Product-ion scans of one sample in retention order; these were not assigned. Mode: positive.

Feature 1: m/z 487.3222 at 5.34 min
mass/charge = 113.097 133.102 185.153 227.187 231.169 258.977 291.191 385.127 405.152 413.255 420.184 421.138 426.134 442.198 444.157 483.145 485.258 487.324
RelativeIntensity = 7 10 9 7 10 7 9 8 10 32 7 11 12 9 15 7 7 100

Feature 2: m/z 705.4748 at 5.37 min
mass/charge = 89.060 133.086 175.147 177.113 199.127 221.151 257.812 275.194 309.260 310.259 339.264 355.265 357.150 357.280 358.282 375.303 552.300 703.374
RelativeIntensity = 6 12 8 9 6 4 7 6 7 9 7 12 5 100 24 4 5 6

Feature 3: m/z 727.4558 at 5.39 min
mass/charge = 133.085 177.113 323.258 339.253 357.274 413.265 414.274 415.284 416.283 417.292 433.289 703.310 723.419 724.318 724.418 724.922 725.346 725.426
RelativeIntensity = 16 10 8 6 8 27 7 100 22 5 13 5 6 6 7 6 12 6

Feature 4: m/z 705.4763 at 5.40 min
mass/charge = 123.118 124.082 133.086 185.157 195.137 203.176 215.182 243.213 275.206 337.253 339.269 355.262 356.271 357.279 358.283 371.161 373.276 375.288
RelativeIntensity = 6 14 16 6 8 6 7 10 12 9 12 55 6 100 36 8 39 7

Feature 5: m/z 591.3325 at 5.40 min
mass/charge = 87.045 118.087 121.065 142.092 147.119 172.130 188.921 224.172 243.135 257.812 305.684 355.254 393.218 395.232 455.269 459.292 589.358 591.336
RelativeIntensity = 6 10 6 5 6 5 9 5 7 5 7 10 5 6 7 6 12 100

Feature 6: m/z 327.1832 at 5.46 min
mass/charge = 79.055 90.972 107.052 133.096 135.116 137.006 160.120 161.048 171.012 172.022 185.024 189.168 199.108 205.156 239.170 259.170 325.257 327.179
RelativeIntensity = 8 12 8 20 8 10 13 11 8 12 10 9 9 9 16 8 10 100

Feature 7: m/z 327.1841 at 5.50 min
mass/charge = 91.056 97.103 107.050 111.061 118.043 124.076 131.089 133.100 135.079 145.106 171.009 185.030 199.042 218.123 245.229 309.187 325.117 327.181
RelativeIntensity = 12 11 9 10 9 12 12 13 10 12 17 19 18 13 9 13 9 100

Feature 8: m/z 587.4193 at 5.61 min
mass/charge = 89.060 133.087 177.114 199.171 200.174 569.389 570.394 587.419
RelativeIntensity = 4 4 2 100 14 20 7 16

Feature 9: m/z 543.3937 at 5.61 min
mass/charge = 89.060 133.087 199.170 200.174 525.364 526.368 543.392
RelativeIntensity = 3 4 100 12 16 4 7

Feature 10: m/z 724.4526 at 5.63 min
mass/charge = 199.170 200.174 551.301 649.449 721.506 724.453
RelativeIntensity = 2 2 3 2 1 100

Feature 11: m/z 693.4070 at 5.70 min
mass/charge = 89.059 133.089 153.135 179.095 232.131 282.258 350.189 363.158 371.166 512.796 619.396 644.418 644.900 670.375 689.422 690.437 691.462 693.404
RelativeIntensity = 10 9 3 3 4 3 4 4 18 3 3 3 4 4 3 3 5 100

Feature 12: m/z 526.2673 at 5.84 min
mass/charge = 89.061 133.087 147.119 161.134 175.148 203.180 204.182 345.202 346.207 405.224 406.230 463.271 465.244 466.250 479.336 523.287 524.290 526.273
RelativeIntensity = 10 11 21 11 10 25 12 22 10 67 17 10 72 17 10 71 27 100

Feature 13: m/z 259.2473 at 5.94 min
mass/charge = 158.103 159.055 159.974 212.240 228.964 230.212 230.249 231.252 232.264 240.232 241.234 259.246
RelativeIntensity = 2 3 2 18 3 2 100 18 2 33 15 29

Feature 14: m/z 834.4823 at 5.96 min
mass/charge = 89.062 102.069 124.080 131.071 133.086 177.164 187.152 205.165 221.140 227.201 243.150 335.190 659.343 737.505 738.506 739.515 740.518 759.368
RelativeIntensity = 3 2 3 3 2 2 2 2 5 3 3 2 4 100 28 7 3 3

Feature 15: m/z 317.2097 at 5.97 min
mass/charge = 90.062 135.117 155.072 165.058 213.186 223.066 228.095 230.231 253.128 254.220 255.256 258.241 260.155 270.275 277.115 299.204 317.211
RelativeIntensity = 4 6 3 5 5 4 4 4 5 4 3 4 4 8 5 4 100

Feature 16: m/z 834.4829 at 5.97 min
mass/charge = 131.071 133.087 145.100 177.112 199.133 199.173 339.232 385.319 719.487 737.502 738.506 739.509 779.388 830.498 831.003
RelativeIntensity = 2 5 3 3 2 3 2 2 4 100 44 10 3 2 2

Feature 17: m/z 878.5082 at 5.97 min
mass/charge = 89.061 133.086 309.278 763.507 777.577 781.528 782.530 783.531 803.574
RelativeIntensity = 3 3 5 5 3 100 44 8 2

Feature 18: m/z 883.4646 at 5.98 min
mass/charge = 89.061 133.084 177.114 190.124 243.155 309.280 763.525 764.512 781.533 782.528 783.536 803.573 804.580 879.533 880.530 881.404 881.549 883.467
RelativeIntensity = 6 6 4 2 2 3 5 2 7 31 14 12 4 3 3 4 3 100

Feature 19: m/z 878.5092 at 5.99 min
mass/charge = 89.060 117.094 133.086 177.112 199.176 243.156 265.164 309.277 763.509 777.569 781.528 782.530 783.532 784.532 803.567
RelativeIntensity = 5 2 8 6 2 2 2 7 7 6 100 46 7 3 3

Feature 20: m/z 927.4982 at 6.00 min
mass/charge = 89.062 124.081 133.088 177.115 309.274 807.538 808.550 825.552 826.554 827.562 828.555 847.603 848.606 866.422 923.563 925.447 925.550 927.491
RelativeIntensity = 4 5 6 6 5 5 5 10 32 14 7 18 7 4 6 19 4 100

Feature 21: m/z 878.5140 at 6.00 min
mass/charge = 89.060 118.087 124.081 133.091 177.116 251.080 257.251 277.094 309.281 777.582 781.430 781.527 782.535 783.533 784.546 803.581 861.480 875.906
RelativeIntensity = 3 2 2 4 4 2 2 3 4 4 2 100 41 13 2 3 4 2

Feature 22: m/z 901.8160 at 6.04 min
mass/charge = 89.061 124.083 133.088 134.094 177.112 190.120 265.166 309.280 310.284 542.787 820.601 825.558 844.411 898.546 899.047 899.439 899.545 900.056
RelativeIntensity = 78 27 41 11 46 13 11 100 18 14 14 19 12 12 26 11 12 12

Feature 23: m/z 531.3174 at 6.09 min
mass/charge = 80.056 81.075 87.045 89.061 121.068 133.087 155.103 177.115 201.114 210.118 227.193 331.170 415.249 506.323 528.270 529.329 529.808 531.316
RelativeIntensity = 3 4 5 14 3 7 4 3 3 4 3 4 3 3 3 3 3 100

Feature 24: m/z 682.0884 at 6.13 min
mass/charge = 89.061 121.064 131.071 133.086 144.078 168.108 177.114 188.104 247.208 265.175 309.281 385.178 407.205 451.231 674.753 680.099 680.431 682.089
RelativeIntensity = 74 16 15 74 27 20 45 19 32 17 21 16 27 31 14 54 42 100

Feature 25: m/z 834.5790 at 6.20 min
mass/charge = 87.045 89.061 133.087 177.113 227.202 228.205 817.550 832.548 834.579
RelativeIntensity = 2 9 11 4 100 17 3 2 44

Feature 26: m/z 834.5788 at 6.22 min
mass/charge = 89.060 133.087 177.113 227.202 228.205 305.247 639.357 773.521 817.554 834.578
RelativeIntensity = 9 11 6 100 15 2 2 3 3 39

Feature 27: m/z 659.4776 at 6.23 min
mass/charge = 89.060 133.087 177.113 227.202 228.205 463.251 641.448 642.453 659.477
RelativeIntensity = 8 8 4 100 16 2 9 4 13

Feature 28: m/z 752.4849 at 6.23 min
mass/charge = 133.087 227.202 228.206 551.304 749.450 749.955 752.485
RelativeIntensity = 2 3 2 3 2 2 100

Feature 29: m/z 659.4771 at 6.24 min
mass/charge = 89.061 133.087 177.113 227.202 228.205 641.449 642.451 659.477
RelativeIntensity = 8 8 4 100 15 8 3 15

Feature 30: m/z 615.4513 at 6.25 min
mass/charge = 89.060 133.087 177.114 227.202 228.205 597.421 598.424 615.452
RelativeIntensity = 6 7 3 100 17 17 6 19

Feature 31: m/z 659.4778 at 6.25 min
mass/charge = 89.061 133.087 177.113 227.202 228.205 641.448 642.451 659.477
RelativeIntensity = 7 8 4 100 15 9 3 14

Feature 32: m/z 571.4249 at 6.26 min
mass/charge = 89.060 133.087 177.114 227.202 228.205 553.396 554.399 571.425
RelativeIntensity = 5 5 2 100 15 14 4 10

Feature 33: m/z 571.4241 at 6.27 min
mass/charge = 89.061 133.087 177.113 227.202 228.205 553.396 554.399 571.425
RelativeIntensity = 4 3 2 100 16 13 4 8

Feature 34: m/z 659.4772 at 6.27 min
mass/charge = 89.060 133.087 177.113 227.202 228.205 641.447 642.451 659.477
RelativeIntensity = 7 7 3 100 16 8 4 15

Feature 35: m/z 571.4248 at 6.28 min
mass/charge = 89.061 133.087 177.113 227.202 228.205 553.395 554.398 571.426
RelativeIntensity = 4 4 2 100 16 14 4 8

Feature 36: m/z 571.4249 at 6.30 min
mass/charge = 89.060 133.087 227.202 228.206 553.395 554.397 571.424
RelativeIntensity = 4 4 100 16 14 4 10

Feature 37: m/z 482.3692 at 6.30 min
mass/charge = 227.202 228.206 465.344 466.346 482.369
RelativeIntensity = 100 17 12 3 7

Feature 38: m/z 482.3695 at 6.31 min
mass/charge = 89.060 227.202 228.205 465.342 466.345 482.369
RelativeIntensity = 2 100 19 11 3 7

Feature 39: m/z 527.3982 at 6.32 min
mass/charge = 89.060 133.087 227.202 228.205 509.370 510.373 527.398
RelativeIntensity = 3 3 100 15 16 4 4

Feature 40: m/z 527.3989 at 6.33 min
mass/charge = 89.060 133.088 227.202 228.205 509.369 510.372 527.399
RelativeIntensity = 3 3 100 14 16 4 4

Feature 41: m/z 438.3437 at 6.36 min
mass/charge = 227.202 228.205 421.316 438.348
RelativeIntensity = 100 11 12 2

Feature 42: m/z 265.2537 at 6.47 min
mass/charge = 81.070 83.087 85.101 93.071 95.086 97.104 109.101 111.118 121.101 135.117 137.134 149.134 150.138 153.127 177.165 247.243 248.250 265.255
RelativeIntensity = 5 8 4 5 14 7 12 5 13 8 11 11 4 4 3 37 11 100

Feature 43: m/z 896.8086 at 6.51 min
mass/charge = 87.045 89.061 117.089 124.082 133.087 177.112 221.143 265.168 307.264 308.266 777.400 837.442 893.571 894.070 894.297 894.579 895.048 895.296
RelativeIntensity = 11 40 9 15 63 31 11 12 100 20 9 7 17 10 9 19 7 8

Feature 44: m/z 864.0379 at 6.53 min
mass/charge = 87.045 89.061 102.069 117.090 131.071 133.087 166.091 177.113 221.139 243.153 307.265 308.265 765.529 861.285 861.526 861.787 862.267 862.528
RelativeIntensity = 12 41 11 10 9 62 11 32 12 12 100 21 14 9 14 8 8 11

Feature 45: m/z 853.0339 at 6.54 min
mass/charge = 87.045 89.060 102.068 115.075 124.082 131.072 133.087 155.100 166.091 177.115 199.128 221.142 307.264 308.268 849.556 850.281 850.563 851.513
RelativeIntensity = 9 46 10 9 11 9 57 9 9 17 9 10 100 24 32 10 15 17

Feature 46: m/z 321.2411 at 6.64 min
mass/charge = 81.070 89.061 105.045 113.131 141.168 151.100 179.805 191.181 205.198 291.257 296.897 305.243 319.195 319.233 321.239
RelativeIntensity = 3 12 5 4 3 4 3 3 4 3 4 3 3 3 100

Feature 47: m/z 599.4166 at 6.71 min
mass/charge = 89.060 102.069 124.084 133.087 146.093 155.102 166.091 168.107 177.111 188.105 221.139 227.202 228.207 255.227 283.266 309.285 599.415
RelativeIntensity = 9 3 4 10 2 4 3 2 6 3 2 100 10 3 7 6 12

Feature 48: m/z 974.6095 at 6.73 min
mass/charge = 87.044 89.061 102.069 117.092 124.081 133.087 146.093 166.091 177.112 221.140 265.167 309.280 310.280 971.628 972.364 972.606 972.835 974.601
RelativeIntensity = 11 40 10 9 10 47 8 8 35 11 9 100 23 10 9 6 7 9

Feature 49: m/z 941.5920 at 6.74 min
mass/charge = 87.045 89.060 102.068 117.092 124.081 131.069 133.087 146.095 155.100 177.113 221.138 309.191 309.279 310.283 937.479 938.487 938.594 939.092
RelativeIntensity = 10 44 7 9 11 6 30 11 6 23 10 8 100 33 7 8 8 7

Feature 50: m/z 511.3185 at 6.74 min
mass/charge = 87.042 89.060 95.084 115.075 133.087 135.120 177.115 210.117 211.203 221.138 227.155 227.201 228.204 255.232 256.237 331.268 395.232 511.317
RelativeIntensity = 5 18 4 5 22 4 7 4 5 4 4 71 6 77 23 3 4 100

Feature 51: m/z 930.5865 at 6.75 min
mass/charge = 89.061 102.068 124.081 133.086 146.094 168.109 175.096 177.113 212.132 221.139 243.153 255.234 265.170 309.200 309.279 310.283 353.223 927.578
RelativeIntensity = 43 5 13 48 6 7 5 20 7 8 7 25 6 6 100 22 5 6

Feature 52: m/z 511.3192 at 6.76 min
mass/charge = 85.102 89.060 124.080 133.089 146.096 177.110 210.119 211.209 227.202 228.206 255.233 256.236 276.162 465.338 500.843 509.305 509.340 511.319
RelativeIntensity = 3 6 3 8 4 5 3 4 100 16 71 10 3 3 4 3 4 65

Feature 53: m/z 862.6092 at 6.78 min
mass/charge = 87.045 89.061 117.091 133.088 146.095 177.113 221.140 255.233 256.237 309.280 310.284 845.583 862.611
RelativeIntensity = 3 12 2 16 2 9 3 100 16 25 4 2 36

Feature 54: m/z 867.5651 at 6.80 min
mass/charge = 87.045 89.060 124.081 133.087 177.114 221.139 255.233 256.236 257.238 265.167 305.248 309.279 310.283 639.358 863.612 864.615 865.616 867.565
RelativeIntensity = 1 3 1 4 3 1 6 3 1 1 1 9 2 1 5 3 1 100

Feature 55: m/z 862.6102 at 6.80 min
mass/charge = 87.045 89.060 124.081 133.087 177.113 221.141 255.233 256.237 257.243 309.281 310.283 639.354 862.610
RelativeIntensity = 4 15 3 17 7 2 100 16 2 20 4 2 39

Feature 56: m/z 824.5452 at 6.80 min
mass/charge = 89.059 133.088 255.232 256.236 305.249 309.280 595.332 820.582 824.542
RelativeIntensity = 2 3 3 2 4 3 3 2 100

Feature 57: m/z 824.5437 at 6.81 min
mass/charge = 89.059 133.087 255.234 256.237 305.248 309.279 310.284 595.332 820.595 824.543
RelativeIntensity = 2 2 2 2 3 4 2 2 2 100

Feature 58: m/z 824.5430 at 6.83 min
mass/charge = 89.061 133.087 255.233 256.236 305.247 309.280 310.284 595.328 820.592 821.593 824.543
RelativeIntensity = 3 4 3 2 2 6 2 2 2 1 100

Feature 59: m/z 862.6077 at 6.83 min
mass/charge = 87.045 89.060 117.092 133.087 177.113 221.137 255.233 256.237 309.279 310.283 862.610
RelativeIntensity = 3 13 3 15 8 3 100 19 18 4 44

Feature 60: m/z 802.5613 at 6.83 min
mass/charge = 89.061 133.087 177.112 221.139 255.233 256.236 309.280 387.312 802.561
RelativeIntensity = 9 10 5 2 100 16 7 2 7

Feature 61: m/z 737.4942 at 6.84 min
mass/charge = 735.487 737.492
RelativeIntensity = 100 11

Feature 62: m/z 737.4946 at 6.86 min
mass/charge = 735.487 737.494
RelativeIntensity = 100 11

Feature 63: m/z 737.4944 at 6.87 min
mass/charge = 735.487 737.494
RelativeIntensity = 100 10

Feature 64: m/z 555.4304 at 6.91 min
mass/charge = 89.061 133.086 255.233 256.236 537.401 538.404 555.429
RelativeIntensity = 3 3 100 17 14 4 6

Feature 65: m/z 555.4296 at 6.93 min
mass/charge = 89.060 133.087 255.233 256.236 537.400 538.403 555.431
RelativeIntensity = 3 3 100 18 15 5 6

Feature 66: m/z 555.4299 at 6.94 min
mass/charge = 89.060 133.087 255.233 256.237 537.400 538.402 555.429
RelativeIntensity = 3 3 100 16 14 5 5

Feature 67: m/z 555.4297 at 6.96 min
mass/charge = 89.059 133.086 255.233 256.236 257.240 537.399 538.404 555.429
RelativeIntensity = 3 3 100 16 2 13 4 5

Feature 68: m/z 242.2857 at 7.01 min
mass/charge = 85.102 153.127 225.070 242.286
RelativeIntensity = 3 1 1 100

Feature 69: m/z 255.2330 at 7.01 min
mass/charge = 85.102 97.103 109.099 136.113 172.181 255.233
RelativeIntensity = 2 2 1 2 3 100

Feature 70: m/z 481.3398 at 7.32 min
mass/charge = 87.044 89.060 90.063 133.088 155.101 177.114 178.119 221.142 239.242 265.162 269.247 283.171 283.264 284.268 309.192 479.336
RelativeIntensity = 4 24 4 37 5 18 3 6 3 3 4 4 100 19 3 66

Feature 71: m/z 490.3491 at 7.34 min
mass/charge = 89.061 95.085 117.089 123.118 133.089 144.076 166.091 171.137 177.114 188.101 239.236 255.229 265.169 283.264 284.266 373.222 488.297 488.799
RelativeIntensity = 12 3 4 4 9 3 6 12 4 4 4 4 4 100 24 3 13 7

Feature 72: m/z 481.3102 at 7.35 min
mass/charge = 87.043 89.060 133.087 155.101 177.114 199.129 221.140 283.264 284.268 285.272 479.336 481.308
RelativeIntensity = 4 26 16 3 12 2 3 98 16 3 15 100

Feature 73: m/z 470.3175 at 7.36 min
mass/charge = 89.062 121.068 124.121 133.086 155.097 166.089 177.113 178.115 239.238 283.265 284.268 285.266 421.238 467.373 468.305 470.319
RelativeIntensity = 6 2 2 4 2 4 3 2 7 100 15 2 2 3 2 6

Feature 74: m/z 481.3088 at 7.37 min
mass/charge = 80.057 87.044 89.060 95.087 133.087 155.099 177.112 199.129 221.137 239.236 265.165 283.264 284.267 478.836 479.340 481.308
RelativeIntensity = 2 2 14 2 16 2 6 2 3 3 2 74 16 2 8 100

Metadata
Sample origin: Homo sapiens
MS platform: maXis
Study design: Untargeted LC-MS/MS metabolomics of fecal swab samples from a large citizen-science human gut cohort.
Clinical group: unhealthy (not otherwise specified)
Extract: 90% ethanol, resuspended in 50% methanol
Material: feces
Title: AmericanGut3K dataset
Keywords: Fecal
Accession: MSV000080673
